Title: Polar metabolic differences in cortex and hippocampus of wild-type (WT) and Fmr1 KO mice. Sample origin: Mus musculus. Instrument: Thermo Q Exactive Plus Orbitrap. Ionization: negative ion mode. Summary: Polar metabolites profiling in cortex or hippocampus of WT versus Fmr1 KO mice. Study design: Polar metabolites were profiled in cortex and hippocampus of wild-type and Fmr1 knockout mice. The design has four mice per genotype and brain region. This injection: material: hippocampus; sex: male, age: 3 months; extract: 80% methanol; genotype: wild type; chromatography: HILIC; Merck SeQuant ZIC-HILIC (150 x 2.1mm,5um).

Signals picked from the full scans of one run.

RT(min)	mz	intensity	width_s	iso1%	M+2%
11.25	130.086	3.4e5	36	-	-
11.25	931.821	8.8e4	12	-	-
11.25	190.934	7.7e4	9	-	-
11.25	79.956	7.7e4	23	-	-
11.25	118.941	7.2e4	19	-	-
11.25	216.909	6.3e4	13	-	-
11.27	432.971	3.7e5	19	11	4
11.27	986.692	7.9e4	13	-	-
11.27	191.036	6.3e4	15	-	-
11.27	191.048	5.1e4	6	-	-
11.27	190.998	4.9e4	6	-	-
11.28	372.971	9.3e4	30	-	-
11.30	638.031	3.6e5	19	19	6
11.30	121.040	2.9e5	93	-	-
11.30	90.970	2.8e5	22	-	-
11.30	83.024	1.6e5	13	-	-
11.30	136.051	1.3e5	13	-	-
11.30	91.029	1.2e5	15	-	-
11.30	206.038	1.2e5	19	-	-
11.30	187.144	8.8e4	12	-	-
11.30	105.045	8.5e4	19	-	-
11.30	147.067	7.7e4	15	-	-
11.30	128.071	6.5e4	20	-	-
11.30	189.078	5.7e4	16	-	-
11.30	82.040	5.6e4	15	-	-
11.30	986.634	5.6e4	6	-	-
11.30	110.035	5.5e4	15	-	-
11.30	124.050	5.5e4	13	-	-
11.30	144.056	4.9e4	13	-	-
11.30	157.013	4.1e4	16	-	-
11.32	132.056	2.8e5	15	-	-
11.32	145.051	2.0e5	13	-	-
11.32	148.051	1.4e5	13	-	-
11.32	131.035	1.2e5	6	-	-
11.32	163.062	1.2e5	12	-	-
11.32	120.056	1.2e5	15	-	-
11.32	157.051	1.1e5	13	-	-
11.32	121.051	1.1e5	15	-	-
11.32	122.035	1.0e5	12	-	-
11.32	130.040	1.0e5	19	-	-
11.32	118.040	1.0e5	12	-	-
11.32	134.035	9.7e4	15	-	-
11.32	133.051	9.4e4	13	-	-
11.32	186.078	8.8e4	13	-	-
11.32	175.062	8.1e4	12	-	-
11.32	108.019	6.4e4	15	-	-
11.32	172.062	6.3e4	10	-	-
11.32	150.066	6.2e4	15	-	-
11.32	149.046	6.1e4	6	-	-
11.32	162.066	5.9e4	16	-	-
11.32	202.072	5.0e4	12	-	-
11.32	133.040	4.5e4	10	-	-
11.32	93.008	4.3e4	19	-	-
11.32	173.046	4.2e4	9	-	-
11.32	184.062	4.2e4	9	-	-
11.35	301.531	1.3e5	16	19	-
11.35	318.512	1.3e5	19	-	-
11.35	187.024	1.2e5	15	-	-
11.35	560.034	8.2e4	16	18	-
11.35	208.534	7.6e4	16	-	-
11.35	187.062	5.4e4	12	-	-
11.37	525.020	4.5e5	17	12	4
11.37	484.049	1.4e5	13	-	-
11.37	190.992	4.5e4	9	-	-
11.38	626.053	4.7e4	15	33	-
11.40	292.892	5.3e4	13	-	-
11.40	119.024	4.2e4	12	-	-
11.42	216.135	7.6e4	17	-	-
11.42	107.024	6.0e4	12	-	-
11.42	262.006	5.2e4	12	-	-
11.42	190.073	4.2e4	9	-	-
11.47	432.126	1.5e5	17	-	-
11.47	399.010	7.7e4	19	-	-
11.47	254.982	6.4e4	16	-	-
11.47	238.128	5.7e4	183	-	-
11.49	922.487	1.2e5	9	-	-
11.49	986.634	7.4e4	7	-	-
11.52	885.546	1.6e5	7	-	-
11.54	131.081	1.3e5	16	-	-
11.54	175.115	4.9e4	15	-	-
11.56	922.444	1.2e5	7	-	-
11.56	819.912	1.1e5	7	-	-
11.56	885.666	1.1e5	6	-	-
11.56	986.753	8.2e4	4	-	-
11.56	931.876	6.2e4	4	-	-
11.56	376.100	4.9e4	19	-	-
11.59	82.040	7.7e4	13	-	-
11.59	127.050	4.2e4	51	-	-
11.61	91.029	1.4e5	7	-	-
11.61	962.769	7.9e4	14	-	-
11.61	922.817	7.4e4	6	-	-
11.62	480.931	6.7e4	25	-	-
11.62	360.959	4.6e4	20	13	-
11.64	109.039	3.6e5	9	-	-
11.64	145.051	3.2e5	7	-	-
11.64	422.088	2.1e5	16	15	-
11.64	83.024	2.1e5	9	-	-
11.64	122.035	1.7e5	7	-	-
11.64	134.035	1.5e5	9	-	-
11.64	130.040	1.4e5	6	-	-
